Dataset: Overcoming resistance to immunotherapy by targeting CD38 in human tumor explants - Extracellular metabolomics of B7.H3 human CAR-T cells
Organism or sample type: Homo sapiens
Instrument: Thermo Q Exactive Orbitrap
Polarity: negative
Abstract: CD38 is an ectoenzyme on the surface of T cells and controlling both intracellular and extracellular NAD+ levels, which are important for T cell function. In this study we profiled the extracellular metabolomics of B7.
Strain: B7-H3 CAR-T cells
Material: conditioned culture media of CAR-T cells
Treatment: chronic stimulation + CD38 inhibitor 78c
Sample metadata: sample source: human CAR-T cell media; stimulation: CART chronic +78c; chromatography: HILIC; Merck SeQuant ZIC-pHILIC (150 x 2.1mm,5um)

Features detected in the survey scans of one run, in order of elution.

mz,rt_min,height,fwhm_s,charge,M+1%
335.178,11.12,3.3e5,12,-,-
328.937,11.13,1.2e6,25,-,-
381.047,11.13,3.0e5,23,-,-
317.146,11.13,2.8e5,17,-,-
641.157,11.15,1.1e6,9,1,25
663.138,11.15,4.4e5,12,-,-
134.987,11.15,3.6e5,13,-,-
135.047,11.15,3.2e5,18,-,-
543.178,11.17,2.2e6,9,1,21
135.034,11.17,1.2e6,24,-,-
111.008,11.17,5.5e5,8,-,-
135.021,11.17,4.1e5,13,-,-
207.004,11.17,4.0e5,17,-,-
135.071,11.17,3.2e5,21,-,-
422.975,11.17,2.8e5,12,-,-
307.047,11.19,1.6e6,13,1,10
304.991,11.19,2.7e5,16,-,-
351.037,11.21,2.6e6,17,1,15
228.996,11.21,1.5e6,21,1,10
456.992,11.21,1.4e6,14,1,18
145.098,11.21,9.2e5,15,-,-
217.119,11.21,4.6e5,14,-,-
161.026,11.21,3.2e5,16,-,-
415.036,11.23,2.9e6,17,1,15
379.032,11.23,2.0e6,17,1,11
437.018,11.23,1.5e6,13,1,17
279.052,11.23,1.2e6,16,-,-
326.973,11.23,1.1e6,16,-,-
157.011,11.23,8.9e5,20,-,-
350.041,11.23,7.0e5,17,-,-
459.000,11.23,5.4e5,9,-,-
306.051,11.23,4.0e5,13,-,-
105.757,11.23,3.9e5,14,-,-
72.993,11.23,3.2e5,14,-,-
135.025,11.25,1.1e6,28,-,-
289.115,11.25,1.0e6,9,-,-
135.045,11.25,5.1e5,191,-,-
378.036,11.25,4.3e5,17,-,-
108.045,11.25,4.0e5,79,-,-
152.986,11.25,3.3e5,13,-,-
